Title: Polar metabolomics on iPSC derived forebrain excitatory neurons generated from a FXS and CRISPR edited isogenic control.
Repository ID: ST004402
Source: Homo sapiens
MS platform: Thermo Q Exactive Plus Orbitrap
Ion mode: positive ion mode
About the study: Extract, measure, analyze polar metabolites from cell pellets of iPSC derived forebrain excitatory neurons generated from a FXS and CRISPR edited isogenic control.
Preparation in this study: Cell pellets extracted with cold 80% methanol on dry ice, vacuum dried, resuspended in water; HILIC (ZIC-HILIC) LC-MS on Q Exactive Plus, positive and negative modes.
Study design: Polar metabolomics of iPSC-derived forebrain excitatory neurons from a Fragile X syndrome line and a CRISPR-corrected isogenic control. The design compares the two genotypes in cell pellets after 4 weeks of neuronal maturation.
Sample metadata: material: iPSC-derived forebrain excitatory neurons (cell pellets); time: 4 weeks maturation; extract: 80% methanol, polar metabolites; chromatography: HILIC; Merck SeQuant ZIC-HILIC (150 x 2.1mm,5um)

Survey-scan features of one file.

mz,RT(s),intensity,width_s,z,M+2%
799.195,161,6.0e4,39,-,-
100.024,161,4.8e4,38,-,-
84.045,161,4.5e4,11,-,-
156.981,161,4.2e4,13,-,-
209.128,161,4.2e4,13,-,-
198.053,162,2.0e5,10,-,-
160.076,162,1.8e5,14,-,-
222.052,162,1.6e5,12,-,-
114.096,162,1.3e5,14,-,-
182.190,162,5.1e4,29,-,-
212.105,164,7.0e4,26,-,-
328.284,164,6.7e4,16,-,-
112.112,164,6.1e4,142,-,-
99.075,164,3.7e4,14,-,-
130.098,164,3.7e4,14,-,-
423.087,165,1.2e5,48,-,-
104.111,165,1.2e5,12,-,-
228.085,165,9.7e4,56,-,-
119.085,165,9.3e4,7,-,-
122.060,165,7.5e4,49,-,-
402.357,165,5.6e4,26,-,-
234.149,165,5.3e4,9,-,-
200.128,165,4.0e4,12,-,-
293.211,165,3.6e4,13,-,-
138.091,167,1.4e5,16,-,-
243.287,167,7.5e4,23,-,-
187.116,167,7.4e4,39,-,-
140.071,167,6.4e4,52,-,-
158.081,167,4.9e4,33,-,-
178.098,167,4.7e4,12,-,-
132.089,167,4.6e4,32,-,-
165.139,167,4.4e4,12,-,-
353.207,168,5.8e4,130,-,-
195.088,168,5.5e4,68,-,-
400.066,168,4.6e4,22,-,-
123.055,170,3.4e5,26,-,-
360.127,170,9.9e4,29,-,-
206.093,170,6.2e4,22,-,-
267.195,170,6.1e4,71,-,-
133.076,170,5.7e4,130,-,-
316.212,170,4.5e4,20,-,-
242.284,171,3.4e5,27,-,-
118.091,171,5.5e4,9,-,-
152.107,171,5.4e4,64,-,-
190.159,171,5.3e4,12,-,-
172.169,171,5.1e4,36,-,-
72.045,171,5.1e4,62,-,-
204.124,171,5.1e4,137,-,-
142.159,171,4.6e4,12,-,-
131.126,171,3.4e4,10,-,-
110.060,172,1.0e5,36,-,-
200.201,172,6.5e4,20,-,-
181.097,172,3.8e4,12,-,-
169.108,172,3.7e4,9,-,-
72.081,174,4.0e5,36,-,-
173.078,174,1.7e5,16,-,-
143.082,174,1.1e5,62,-,-
216.066,174,6.5e4,32,-,-
232.040,174,5.9e4,17,-,-
204.066,174,4.7e4,16,-,-
295.226,174,4.5e4,25,-,-
162.112,174,4.1e4,17,-,-
252.159,174,3.5e4,10,-,-
107.071,174,3.5e4,12,-,-
383.330,174,3.2e4,6,-,-
119.086,175,1.1e5,13,-,-
168.123,175,9.6e4,16,-,-
170.165,175,8.0e4,35,-,-
208.097,175,7.2e4,38,-,-
280.121,175,6.4e4,17,-,-
254.175,175,5.5e4,126,-,-
663.453,175,5.0e4,20,-,-
201.160,175,4.5e4,16,-,-
197.128,175,3.8e4,9,-,-
400.123,177,6.2e4,23,-,-
184.133,177,4.9e4,29,-,-
821.177,178,7.9e4,43,-,-
100.040,180,5.2e4,35,-,-
161.082,180,4.5e4,29,-,-
183.113,180,4.2e4,13,-,-
142.097,180,2.9e4,9,-,-
225.111,181,2.5e5,16,-,-
120.056,181,5.2e4,26,-,-
96.056,181,5.1e4,17,-,-
167.118,181,5.0e4,64,-,-
206.139,183,1.8e5,19,-,-
126.078,183,1.5e5,19,-,-
298.097,183,1.3e5,19,-,-
305.303,183,1.2e5,26,-,-
104.111,183,8.1e4,13,-,-
428.275,183,8.1e4,90,-,-
215.158,183,4.3e4,9,-,-
423.182,183,3.9e4,9,-,-
444.065,184,1.3e5,51,-,-
269.211,184,4.7e4,84,-,-
208.181,184,3.4e4,9,-,-
155.070,184,3.2e4,9,-,-
119.085,186,9.4e4,12,-,-
177.077,186,5.4e4,10,-,-
105.070,186,4.1e4,12,-,-
